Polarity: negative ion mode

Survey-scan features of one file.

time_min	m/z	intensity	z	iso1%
18.06	216.833	2.8e1	-	-
18.06	143.900	2.8e1	-	-
18.06	148.905	2.4e1	-	-
18.06	260.830	2.4e1	-	-
18.06	261.825	2.0e1	-	-
18.08	160.893	7.9e1	-	-
18.08	448.702	3.8e1	-	-
18.08	146.899	3.7e1	-	-
18.08	667.587	2.8e1	-	-
18.08	218.872	2.1e1	-	-
18.08	142.900	1.6e1	-	-
18.09	379.754	3.7e1	-	-
18.09	716.553	3.4e1	-	-
18.09	357.718	2.4e1	-	-
18.09	402.724	2.3e1	-	-
18.09	447.710	2.2e1	-	-
18.11	159.896	7.9e1	-	-
18.11	164.898	6.3e1	-	-
18.11	638.596	3.9e1	-	-
18.11	418.754	3.7e1	-	-
18.11	405.713	2.9e1	-	-
18.13	156.897	7.8e1	-	-
18.13	609.600	2.3e1	-	-
18.13	593.601	2.1e1	-	-
18.13	520.622	2.0e1	-	-
18.13	436.669	2.0e1	-	-
18.14	302.788	5.2e1	-	-
18.14	308.789	4.3e1	-	-
18.14	451.699	3.0e1	-	-
18.14	711.541	2.9e1	-	-
18.14	452.707	2.8e1	-	-
18.14	140.900	2.2e1	-	-
18.14	299.791	2.2e1	-	-
18.14	864.417	1.7e1	-	-
18.14	407.711	1.7e1	-	-
18.18	360.720	3.4e1	-	-
18.18	421.747	2.6e1	-	-
18.18	447.698	2.6e1	-	-
18.18	392.811	1.8e1	-	-
18.20	306.792	5.4e1	-	-
